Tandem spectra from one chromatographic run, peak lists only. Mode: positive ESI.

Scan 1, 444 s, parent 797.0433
| m/z | rel. int. |
|---|---|
| 86.0979 | 7 |
| 104.1091 | 32 |
| 184.0739 | 26 |
| 487.2789 | 6 |
| 524.3713 | 71 |
| 525.3080 | 5 |
| 525.3757 | 19 |
| 546.2427 | 5 |
| 546.2806 | 6 |
| 546.3529 | 100 |
| 547.3577 | 29 |
| 548.3410 | 6 |
| 653.5409 | 5 |
| 654.5493 | 7 |

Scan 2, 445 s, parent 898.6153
| m/z | rel. int. |
|---|---|
| 104.1069 | 23 |
| 487.2783 | 24 |
| 488.2769 | 6 |
| 546.3528 | 100 |
| 547.3583 | 32 |
| 548.3548 | 6 |

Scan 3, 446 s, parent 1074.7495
| m/z | rel. int. |
|---|---|
| 104.1051 | 25 |
| 184.0686 | 12 |
| 466.3268 | 7 |
| 524.3699 | 100 |
| 525.3719 | 39 |
| 546.3477 | 41 |
| 547.3538 | 29 |
| 548.3679 | 10 |
| 550.3839 | 67 |
| 551.3384 | 6 |
| 551.3988 | 24 |
| 552.3893 | 7 |
| 1070.7076 | 7 |
| 1074.7509 | 20 |

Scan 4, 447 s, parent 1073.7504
| m/z | rel. int. |
|---|---|
| 104.0862 | 6 |
| 104.1071 | 35 |
| 184.0768 | 12 |
| 496.3149 | 5 |
| 524.3664 | 100 |
| 525.3764 | 31 |
| 546.3390 | 36 |
| 547.3492 | 12 |
| 550.3868 | 70 |
| 551.3668 | 22 |
| 551.3987 | 14 |
| 725.5384 | 5 |
| 1070.4171 | 5 |
| 1073.7391 | 40 |

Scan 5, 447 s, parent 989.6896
| m/z | rel. int. |
|---|---|
| 104.1078 | 11 |
| 184.0739 | 17 |
| 466.3256 | 6 |
| 506.3555 | 6 |
| 524.3755 | 100 |
| 525.3784 | 31 |

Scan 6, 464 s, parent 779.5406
| m/z | rel. int. |
|---|---|
| 184.0725 | 88 |
| 401.2648 | 100 |
| 402.2683 | 23 |

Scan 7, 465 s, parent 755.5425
| m/z | rel. int. |
|---|---|
| 184.0731 | 47 |
| 377.2644 | 17 |
| 378.2676 | 5 |
| 401.2646 | 100 |
| 402.2678 | 25 |

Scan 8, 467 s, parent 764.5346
| m/z | rel. int. |
|---|---|
| 169.0228 | 26 |
| 184.0715 | 100 |
| 185.0793 | 9 |
| 186.0836 | 5 |
| 187.0333 | 7 |
| 401.2668 | 5 |
| 409.2695 | 23 |
| 577.5325 | 5 |
| 625.5132 | 13 |
| 627.5325 | 17 |
| 761.5886 | 7 |
| 762.5323 | 10 |
| 762.5870 | 9 |
| 764.5325 | 17 |

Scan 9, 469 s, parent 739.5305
| m/z | rel. int. |
|---|---|
| 184.0728 | 83 |
| 185.0809 | 16 |
| 215.0199 | 8 |
| 231.0250 | 8 |
| 241.0899 | 7 |
| 263.2445 | 17 |
| 335.1706 | 21 |
| 337.2749 | 10 |
| 383.2743 | 7 |
| 409.2131 | 13 |
| 476.3017 | 9 |
| 478.3238 | 7 |
| 601.5132 | 8 |
| 739.5352 | 100 |

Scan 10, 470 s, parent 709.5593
| m/z | rel. int. |
|---|---|
| 109.1012 | 4 |
| 184.0732 | 100 |
| 185.0769 | 9 |
| 245.2276 | 12 |
| 246.2318 | 4 |
| 263.2375 | 20 |
| 337.2723 | 5 |

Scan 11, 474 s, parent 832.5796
| m/z | rel. int. |
|---|---|
| 146.9825 | 13 |
| 184.0736 | 100 |
| 185.0768 | 5 |
| 427.2807 | 19 |
| 428.2865 | 9 |
| 647.4985 | 7 |
| 771.5085 | 5 |

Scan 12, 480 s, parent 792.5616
| m/z | rel. int. |
|---|---|
| 184.0743 | 100 |
| 185.0746 | 7 |
| 604.5371 | 5 |
| 651.5317 | 11 |
| 792.5604 | 9 |

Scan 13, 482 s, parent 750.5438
| m/z | rel. int. |
|---|---|
| 93.0668 | 6 |
| 97.1005 | 6 |
| 129.0569 | 7 |
| 146.9775 | 10 |
| 149.1348 | 8 |
| 155.0153 | 7 |
| 184.0725 | 100 |
| 185.0764 | 14 |
| 257.1649 | 7 |
| 279.2653 | 8 |
| 370.2704 | 10 |
| 371.2794 | 8 |
| 572.4821 | 7 |
| 695.4667 | 6 |

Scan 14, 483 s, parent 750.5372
| m/z | rel. int. |
|---|---|
| 105.0746 | 6 |
| 146.9774 | 7 |
| 184.0731 | 100 |
| 185.0805 | 12 |
| 279.2632 | 6 |
| 361.2760 | 13 |
| 364.2564 | 6 |
| 370.2794 | 7 |
| 373.2181 | 15 |
| 374.2153 | 6 |
| 385.2734 | 13 |
| 386.2812 | 8 |
| 390.2841 | 7 |
| 571.4354 | 5 |

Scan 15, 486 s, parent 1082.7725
| m/z | rel. int. |
|---|---|
| 695.4627 | 7 |
| 754.4480 | 5 |
| 754.5356 | 100 |
| 755.5400 | 42 |
| 756.5433 | 16 |

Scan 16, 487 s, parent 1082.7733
| m/z | rel. int. |
|---|---|
| 695.4626 | 10 |
| 696.4653 | 4 |
| 753.5934 | 4 |
| 754.5359 | 100 |
| 755.5374 | 44 |
| 756.5417 | 16 |
| 757.5479 | 7 |

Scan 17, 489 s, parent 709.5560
| m/z | rel. int. |
|---|---|
| 184.0733 | 100 |
| 185.0762 | 10 |
| 353.2655 | 58 |
| 354.2682 | 12 |
| 379.2809 | 62 |
| 380.2844 | 14 |

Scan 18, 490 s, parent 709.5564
| m/z | rel. int. |
|---|---|
| 184.0732 | 62 |
| 185.0757 | 7 |
| 353.2655 | 100 |
| 354.2694 | 22 |
| 379.2806 | 85 |
| 380.2845 | 17 |

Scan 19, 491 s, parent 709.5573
| m/z | rel. int. |
|---|---|
| 184.0730 | 38 |
| 353.2654 | 100 |
| 354.2690 | 20 |
| 379.2807 | 81 |
| 380.2844 | 18 |

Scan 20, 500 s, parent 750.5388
| m/z | rel. int. |
|---|---|
| 95.0824 | 6 |
| 146.9821 | 15 |
| 157.0937 | 4 |
| 184.0735 | 100 |
| 185.0846 | 6 |
| 186.0758 | 5 |
| 292.2952 | 6 |
| 361.2722 | 11 |
| 387.2925 | 5 |
| 389.3046 | 7 |
| 390.2838 | 5 |
| 393.2531 | 7 |
| 571.4616 | 8 |
| 609.5285 | 7 |

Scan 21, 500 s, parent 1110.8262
| m/z | rel. int. |
|---|---|
| 487.2536 | 5 |
| 684.6911 | 4 |
| 695.4556 | 5 |
| 754.5284 | 100 |
| 755.5372 | 36 |
| 756.5479 | 16 |
| 780.5589 | 15 |
| 781.5618 | 6 |
| 782.5424 | 4 |
| 783.5392 | 8 |

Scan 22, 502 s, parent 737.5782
| m/z | rel. int. |
|---|---|
| 184.0727 | 35 |
| 185.0776 | 5 |
| 379.2809 | 100 |
| 380.2847 | 29 |

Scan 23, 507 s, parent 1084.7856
| m/z | rel. int. |
|---|---|
| 695.4613 | 12 |
| 696.4808 | 9 |
| 728.5026 | 7 |
| 754.5378 | 100 |
| 755.5322 | 36 |
| 756.5460 | 12 |
| 756.6004 | 7 |
| 757.5595 | 7 |
| 778.5406 | 6 |
| 778.5613 | 7 |
| 780.5540 | 64 |
| 781.5590 | 15 |
| 782.5415 | 6 |
| 782.5783 | 14 |

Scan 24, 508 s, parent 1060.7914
| m/z | rel. int. |
|---|---|
| 695.4606 | 13 |
| 696.4656 | 5 |
| 728.5236 | 8 |
| 729.5193 | 5 |
| 754.5331 | 100 |
| 755.5378 | 42 |
| 756.5443 | 29 |
| 757.5524 | 6 |

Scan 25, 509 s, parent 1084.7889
| m/z | rel. int. |
|---|---|
| 146.9778 | 8 |
| 695.4615 | 9 |
| 697.4786 | 6 |
| 728.5241 | 6 |
| 753.5846 | 9 |
| 754.5322 | 100 |
| 755.5295 | 42 |
| 756.5463 | 19 |
| 757.5571 | 9 |
| 778.5438 | 5 |
| 779.5395 | 6 |
| 780.5554 | 55 |
| 781.5524 | 30 |
| 782.5659 | 25 |

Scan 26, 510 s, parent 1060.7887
| m/z | rel. int. |
|---|---|
| 695.4570 | 10 |
| 696.4601 | 5 |
| 728.5217 | 6 |
| 754.5362 | 100 |
| 755.5389 | 39 |
| 756.5496 | 17 |
| 757.5464 | 6 |

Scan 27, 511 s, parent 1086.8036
| m/z | rel. int. |
|---|---|
| 146.9771 | 11 |
| 597.5005 | 8 |
| 721.4755 | 8 |
| 723.4857 | 8 |
| 728.5081 | 20 |
| 729.5289 | 14 |
| 754.5278 | 93 |
| 755.5351 | 52 |
| 756.5367 | 30 |
| 780.5471 | 100 |
| 781.5616 | 66 |
| 782.5670 | 93 |
| 783.5706 | 25 |
| 784.5868 | 8 |

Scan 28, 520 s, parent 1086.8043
| m/z | rel. int. |
|---|---|
| 695.4570 | 10 |
| 754.4139 | 5 |
| 754.5339 | 100 |
| 755.5397 | 48 |
| 756.5469 | 24 |
| 757.5582 | 7 |

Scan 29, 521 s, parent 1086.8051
| m/z | rel. int. |
|---|---|
| 695.4658 | 10 |
| 754.5347 | 100 |
| 755.5375 | 47 |
| 756.5441 | 26 |
| 757.5477 | 7 |

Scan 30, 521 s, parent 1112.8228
| m/z | rel. int. |
|---|---|
| 721.4749 | 10 |
| 723.4850 | 6 |
| 754.5424 | 5 |
| 778.5286 | 5 |
| 780.5482 | 100 |
| 781.5522 | 52 |
| 782.5613 | 43 |
| 783.5591 | 16 |

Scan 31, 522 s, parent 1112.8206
| m/z | rel. int. |
|---|---|
| 721.4694 | 9 |
| 722.4730 | 5 |
| 723.5002 | 4 |
| 778.5327 | 9 |
| 780.5490 | 100 |
| 781.5584 | 47 |
| 782.5605 | 36 |
| 783.5674 | 14 |

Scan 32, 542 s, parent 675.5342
| m/z | rel. int. |
|---|---|
| 135.1184 | 7 |
| 184.0733 | 100 |
| 185.0772 | 9 |
| 250.1777 | 4 |
| 286.2504 | 4 |
| 311.2567 | 10 |
| 312.2625 | 4 |
| 364.2541 | 14 |

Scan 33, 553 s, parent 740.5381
| m/z | rel. int. |
|---|---|
| 121.1009 | 5 |
| 184.0720 | 100 |
| 185.0731 | 5 |
| 186.0830 | 6 |
| 313.2803 | 4 |
| 601.5079 | 10 |
| 603.5346 | 12 |

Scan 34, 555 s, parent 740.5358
| m/z | rel. int. |
|---|---|
| 109.1016 | 5 |
| 136.0929 | 5 |
| 184.0732 | 100 |
| 239.2340 | 10 |
| 269.2177 | 5 |
| 306.2713 | 6 |
| 311.2346 | 5 |
| 311.2643 | 4 |
| 482.2758 | 5 |
| 597.4948 | 7 |
| 599.4960 | 4 |
| 601.5176 | 31 |
| 602.5361 | 5 |
| 603.5339 | 15 |

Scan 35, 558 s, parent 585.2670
| m/z | rel. int. |
|---|---|
| 119.0879 | 5 |
| 136.1205 | 6 |
| 147.1191 | 6 |
| 170.1096 | 6 |
| 221.1533 | 5 |
| 271.1440 | 5 |
| 286.1270 | 24 |
| 287.1262 | 12 |
| 299.1384 | 100 |
| 300.1317 | 18 |
| 301.1468 | 7 |
| 314.2732 | 6 |
| 413.9691 | 5 |
| 558.0176 | 10 |

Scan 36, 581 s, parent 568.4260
| m/z | rel. int. |
|---|---|
| 83.0895 | 8 |
| 119.0876 | 12 |
| 121.1061 | 8 |
| 131.0842 | 11 |
| 157.1017 | 12 |
| 173.1346 | 8 |
| 183.1170 | 12 |
| 188.1553 | 15 |
| 209.1291 | 10 |
| 217.1591 | 7 |
| 252.2693 | 7 |
| 264.2674 | 100 |
| 282.2791 | 30 |
| 310.3037 | 14 |

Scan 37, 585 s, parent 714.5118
| m/z | rel. int. |
|---|---|
| 81.0726 | 11 |
| 95.0860 | 6 |
| 134.1059 | 6 |
| 135.1163 | 10 |
| 184.0733 | 100 |
| 264.2661 | 11 |
| 280.2585 | 5 |
| 573.4854 | 8 |
| 577.5195 | 5 |

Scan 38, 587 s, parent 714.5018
| m/z | rel. int. |
|---|---|
| 124.9977 | 12 |
| 184.0731 | 100 |
| 185.0782 | 7 |
| 338.2759 | 6 |
| 573.4813 | 10 |
| 574.4873 | 5 |
| 577.5164 | 13 |

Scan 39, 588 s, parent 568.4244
| m/z | rel. int. |
|---|---|
| 119.0932 | 7 |
| 133.1047 | 11 |
| 135.0862 | 8 |
| 163.1140 | 9 |
| 171.1193 | 11 |
| 173.1303 | 7 |
| 183.1181 | 10 |
| 195.1177 | 7 |
| 252.2691 | 15 |
| 264.2673 | 100 |
| 265.2584 | 9 |
| 282.2781 | 49 |
| 310.3044 | 25 |
| 311.3257 | 11 |

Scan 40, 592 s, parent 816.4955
| m/z | rel. int. |
|---|---|
| 184.0320 | 9 |
| 184.0723 | 100 |
| 185.0808 | 12 |
| 186.0789 | 10 |
| 264.2628 | 8 |
| 265.2465 | 13 |
| 272.2621 | 8 |
| 341.3081 | 9 |
| 629.5483 | 15 |
| 638.6017 | 12 |
| 656.6176 | 11 |
| 756.5474 | 17 |
| 757.5463 | 10 |
| 757.5947 | 7 |

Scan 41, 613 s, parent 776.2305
| m/z | rel. int. |
|---|---|
| 167.0582 | 25 |
| 184.0720 | 32 |
| 223.0629 | 53 |
| 285.0114 | 30 |
| 297.0817 | 26 |
| 299.0615 | 74 |
| 300.0560 | 19 |
| 355.0686 | 100 |
| 356.0682 | 43 |
| 359.0266 | 51 |
| 360.0302 | 19 |
| 371.1040 | 46 |
| 372.1012 | 22 |
| 429.0860 | 19 |

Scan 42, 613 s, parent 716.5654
| m/z | rel. int. |
|---|---|
| 180.0715 | 5 |
| 184.0737 | 64 |
| 237.2107 | 7 |
| 252.2640 | 9 |
| 264.2681 | 100 |
| 265.2711 | 22 |
| 272.2577 | 8 |
| 282.2773 | 14 |
| 300.2950 | 7 |
| 306.2713 | 5 |
| 518.4857 | 11 |
| 536.4957 | 13 |
| 573.4965 | 10 |
| 577.5245 | 22 |

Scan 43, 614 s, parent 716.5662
| m/z | rel. int. |
|---|---|
| 184.0735 | 48 |
| 252.2708 | 22 |
| 253.2717 | 6 |
| 254.2502 | 6 |
| 264.2687 | 100 |
| 265.2709 | 24 |
| 266.2721 | 8 |
| 282.2739 | 20 |
| 518.4935 | 29 |
| 519.4841 | 10 |
| 520.5164 | 6 |
| 536.4959 | 13 |
| 577.5143 | 6 |
| 698.5691 | 6 |

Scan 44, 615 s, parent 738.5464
| m/z | rel. int. |
|---|---|
| 115.0787 | 4 |
| 117.0919 | 7 |
| 139.1081 | 5 |
| 146.9722 | 5 |
| 164.0082 | 5 |
| 184.0723 | 100 |
| 273.1898 | 4 |
| 282.2759 | 6 |
| 299.0354 | 5 |
| 386.1442 | 5 |
| 533.4922 | 5 |
| 537.5115 | 4 |
| 735.5398 | 6 |
| 738.5483 | 94 |

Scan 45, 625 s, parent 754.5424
| m/z | rel. int. |
|---|---|
| 125.1248 | 7 |
| 138.0621 | 5 |
| 146.9474 | 6 |
| 146.9847 | 12 |
| 184.0417 | 6 |
| 184.0730 | 100 |
| 361.3356 | 4 |
| 362.2942 | 5 |
| 363.2728 | 5 |
| 389.3091 | 9 |
| 549.4830 | 10 |
| 550.4849 | 5 |
| 697.4711 | 7 |
| 754.5314 | 8 |

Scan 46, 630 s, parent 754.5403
| m/z | rel. int. |
|---|---|
| 97.0988 | 6 |
| 107.0865 | 5 |
| 111.1154 | 7 |
| 134.1044 | 6 |
| 146.9808 | 26 |
| 160.1116 | 5 |
| 184.0722 | 100 |
| 361.2768 | 8 |
| 389.2966 | 14 |
| 604.6083 | 5 |
| 609.4974 | 5 |
| 694.5079 | 5 |
| 697.4984 | 7 |
| 711.3696 | 7 |

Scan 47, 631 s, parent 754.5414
| m/z | rel. int. |
|---|---|
| 110.1029 | 5 |
| 131.0875 | 5 |
| 133.0986 | 6 |
| 146.9825 | 22 |
| 184.0737 | 100 |
| 203.1810 | 10 |
| 295.2278 | 5 |
| 389.3173 | 5 |
| 392.2928 | 6 |
| 549.4664 | 6 |
| 572.4601 | 6 |
| 573.5061 | 5 |
| 611.5305 | 6 |
| 697.4709 | 8 |

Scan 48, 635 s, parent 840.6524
| m/z | rel. int. |
|---|---|
| 142.0737 | 6 |
| 146.9845 | 8 |
| 184.0743 | 18 |
| 207.9971 | 7 |
| 282.2753 | 11 |
| 322.0226 | 5 |
| 577.5157 | 9 |
| 652.5464 | 8 |
| 664.6294 | 21 |
| 682.6413 | 11 |
| 780.4924 | 9 |
| 781.5818 | 7 |
| 784.5776 | 7 |
| 840.6526 | 100 |

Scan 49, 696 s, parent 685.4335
| m/z | rel. int. |
|---|---|
| 496.2708 | 3 |
| 497.2718 | 2 |
| 552.3259 | 2 |
| 553.3301 | 3 |
| 569.3647 | 2 |
| 665.4726 | 2 |
| 685.4370 | 100 |

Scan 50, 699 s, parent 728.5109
| m/z | rel. int. |
|---|---|
| 613.4814 | 6 |
| 685.4346 | 100 |
| 686.4379 | 56 |
| 687.4401 | 12 |

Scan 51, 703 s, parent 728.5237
| m/z | rel. int. |
|---|---|
| 685.4363 | 100 |
| 686.4385 | 55 |
| 687.4373 | 14 |

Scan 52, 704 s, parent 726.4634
| m/z | rel. int. |
|---|---|
| 685.4347 | 100 |
| 686.4398 | 42 |
| 687.4380 | 11 |

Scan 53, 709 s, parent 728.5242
| m/z | rel. int. |
|---|---|
| 685.3560 | 8 |
| 685.4336 | 100 |
| 686.3721 | 10 |
| 686.4398 | 50 |
| 687.4487 | 13 |

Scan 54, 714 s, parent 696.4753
| m/z | rel. int. |
|---|---|
| 87.0468 | 5 |
| 120.9700 | 5 |
| 127.1476 | 5 |
| 156.9845 | 6 |
| 158.9857 | 5 |
| 560.4225 | 5 |
| 560.4983 | 100 |
| 561.5046 | 21 |
| 562.4968 | 11 |

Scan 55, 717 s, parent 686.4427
| m/z | rel. int. |
|---|---|
| 560.4988 | 100 |
| 561.5077 | 35 |
| 562.5126 | 6 |
| 643.3762 | 4 |
| 666.9981 | 5 |

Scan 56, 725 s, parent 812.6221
| m/z | rel. int. |
|---|---|
| 107.0845 | 7 |
| 124.9982 | 4 |
| 136.0001 | 6 |
| 148.9342 | 10 |
| 161.1331 | 5 |
| 164.0037 | 10 |
| 184.0723 | 62 |
| 206.8932 | 8 |
| 208.0003 | 7 |
| 208.8939 | 8 |
| 560.2416 | 5 |
| 560.4984 | 21 |
| 561.5168 | 11 |
| 812.6224 | 100 |

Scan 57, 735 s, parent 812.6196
| m/z | rel. int. |
|---|---|
| 146.9778 | 3 |
| 184.0694 | 16 |
| 186.0748 | 2 |
| 216.9315 | 2 |
| 218.9242 | 3 |
| 270.9591 | 2 |
| 373.2244 | 2 |
| 610.9693 | 3 |
| 756.4995 | 3 |
| 757.5313 | 2 |
| 809.5854 | 2 |
| 810.5669 | 2 |
| 812.6222 | 100 |

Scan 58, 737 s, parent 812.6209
| m/z | rel. int. |
|---|---|
| 184.0753 | 23 |
| 185.0796 | 5 |
| 603.5190 | 3 |
| 673.5212 | 3 |
| 753.5606 | 2 |
| 755.9783 | 3 |
| 810.4818 | 2 |
| 810.6111 | 3 |
| 812.6237 | 100 |

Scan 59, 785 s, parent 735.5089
| m/z | rel. int. |
|---|---|
| 134.0207 | 9 |
| 176.0578 | 6 |
| 184.0723 | 100 |
| 185.0782 | 15 |
| 255.0372 | 5 |
| 299.1019 | 5 |
| 341.3129 | 6 |
| 667.5229 | 19 |
| 668.5279 | 7 |
| 669.5300 | 5 |
| 733.4532 | 5 |

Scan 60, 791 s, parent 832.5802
| m/z | rel. int. |
|---|---|
| 146.9814 | 21 |
| 184.0740 | 100 |
| 207.9974 | 48 |
| 283.0188 | 12 |
| 341.3005 | 8 |
| 627.5381 | 9 |
| 647.4991 | 17 |
| 649.5089 | 20 |
| 650.5217 | 21 |
| 651.5370 | 21 |
| 771.5273 | 11 |
| 773.5163 | 26 |
| 830.5710 | 8 |
| 832.5789 | 14 |

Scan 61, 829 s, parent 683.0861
| m/z | rel. int. |
|---|---|
| 86.0943 | 5 |
| 230.0658 | 5 |
| 317.7950 | 6 |
| 454.8762 | 6 |
| 540.0187 | 12 |
| 622.0305 | 100 |
| 623.0190 | 11 |

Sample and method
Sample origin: Mus musculus
Instrument: maXis
This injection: background: antibiotic treated (ampicillin, vancomycin, neomycin, metronidazole); material: colon; health: healthy; method: C18 reverse phase, ESI positive, maXis Impact HD; extract: methanol-water (7:3); treatment: gavage of Taurocholic acid
Project: Antibiotic Mice All Tissue
